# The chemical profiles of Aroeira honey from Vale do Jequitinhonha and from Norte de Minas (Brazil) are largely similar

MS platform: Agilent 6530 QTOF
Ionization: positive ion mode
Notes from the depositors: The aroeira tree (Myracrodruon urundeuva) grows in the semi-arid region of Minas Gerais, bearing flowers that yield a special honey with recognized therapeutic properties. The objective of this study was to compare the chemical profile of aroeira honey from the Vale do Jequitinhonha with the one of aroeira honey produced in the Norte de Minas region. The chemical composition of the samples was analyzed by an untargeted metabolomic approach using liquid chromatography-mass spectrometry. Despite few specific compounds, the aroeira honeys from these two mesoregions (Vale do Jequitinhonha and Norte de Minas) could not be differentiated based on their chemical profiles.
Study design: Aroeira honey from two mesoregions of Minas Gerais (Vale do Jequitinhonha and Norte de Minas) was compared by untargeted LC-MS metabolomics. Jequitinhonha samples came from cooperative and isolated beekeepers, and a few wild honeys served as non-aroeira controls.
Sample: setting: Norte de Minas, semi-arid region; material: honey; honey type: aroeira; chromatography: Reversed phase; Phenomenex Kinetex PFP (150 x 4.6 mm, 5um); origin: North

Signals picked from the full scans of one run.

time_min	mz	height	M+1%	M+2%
2.49	261.098	1.1e3	-	-
2.49	686.702	1.0e3	-	-
2.50	161.061	4.1e3	-	-
2.50	901.282	3.8e3	47	21
2.50	113.023	2.9e3	-	-
2.50	186.077	2.5e3	-	-
2.50	351.106	2.4e3	-	-
2.50	243.088	2.4e3	-	-
2.50	721.220	2.4e3	-	-
2.50	133.063	2.2e3	-	-
2.50	173.044	2.1e3	-	-
2.50	361.087	2.0e3	-	-
2.50	469.166	1.9e3	-	-
2.50	238.071	1.8e3	-	-
2.50	453.165	1.6e3	-	-
2.50	891.297	1.6e3	44	-
2.50	685.195	1.5e3	-	-
2.50	120.064	1.2e3	-	-
2.50	171.062	1.1e3	-	-
2.50	346.125	9.7e2	-	-
2.50	549.180	9.5e2	-	-
2.51	369.119	3.9e3	19	-
2.51	121.028	3.0e3	-	-
2.51	1063.332	2.2e3	55	-
2.51	565.177	1.8e3	-	-
2.51	631.213	1.5e3	-	-
2.51	1225.387	1.2e3	-	-
2.51	883.272	1.1e3	-	-
2.52	666.245	3.5e3	34	-
2.52	613.194	2.8e3	-	-
2.52	187.063	2.1e3	-	-
2.52	421.134	1.9e3	-	-
2.52	277.108	1.6e3	-	-
2.52	143.035	1.4e3	-	-
2.52	617.170	1.3e3	-	-
2.52	523.142	1.3e3	-	-
2.52	865.259	1.1e3	-	-
2.52	116.107	4.0e3	-	-
2.52	264.142	1.9e3	-	-
2.52	157.047	1.2e3	-	-
2.53	653.190	2.3e3	-	-
2.53	797.232	1.8e3	-	-
2.54	1157.359	3.9e3	49	33
2.54	687.177	3.9e3	-	-
2.54	1319.412	2.6e3	58	38
2.54	1481.465	1.4e3	80	-
2.54	828.296	1.4e3	-	-
2.54	137.025	1.4e3	-	-
2.54	1643.517	1.2e3	-	-
2.54	815.245	1.1e3	-	-
2.55	162.112	3.4e3	-	-
2.55	338.154	1.9e3	-	-
2.55	426.161	1.6e3	-	-
2.55	100.075	1.4e3	-	-
2.56	250.128	1.5e3	-	-
2.56	1172.357	1.0e3	111	-
2.56	441.179	9.7e2	-	-
2.57	296.134	4.0e3	-	-
2.57	381.142	3.6e3	-	-
2.57	428.173	3.2e3	-	-
2.57	320.144	2.2e3	-	-
2.57	453.172	2.2e3	-	-
2.57	997.305	1.6e3	-	-
2.57	442.104	1.6e3	-	-
2.57	456.174	1.4e3	-	-
2.57	1010.306	1.4e3	96	-
2.57	280.139	1.2e3	-	-
2.58	232.123	4.2e3	-	-
2.58	210.076	4.0e3	-	-
2.58	306.119	3.5e3	-	-
2.58	166.054	3.2e3	-	-
2.58	302.134	3.0e3	-	-
2.58	444.170	2.9e3	-	-
2.58	228.087	2.8e3	-	-
2.58	361.078	2.5e3	-	-
2.58	606.192	2.5e3	71	-
2.58	185.041	1.9e3	-	-
2.58	346.120	1.6e3	-	-
2.58	767.225	1.5e3	86	-
2.58	166.086	1.4e3	-	-
2.58	155.024	1.4e3	-	-
2.58	536.216	1.3e3	-	-
2.58	1091.330	1.2e3	-	-
2.58	190.098	1.2e3	-	-
2.58	872.256	1.2e3	-	-
2.58	124.040	1.2e3	-	-
2.58	469.064	1.2e3	-	-
2.58	1262.392	1.0e3	115	-
2.58	460.158	4.0e3	-	-
2.58	687.215	3.5e3	58	-
2.58	622.169	3.3e3	46	-
2.58	202.107	2.8e3	-	-
2.58	263.065	2.6e3	-	-
2.58	348.129	2.5e3	-	-
2.58	482.198	2.4e3	-	-
2.58	1100.338	2.1e3	105	-
2.58	301.140	2.1e3	-	-
2.58	469.173	2.0e3	-	-
2.58	316.115	1.8e3	-	-
2.58	1015.302	1.7e3	-	-
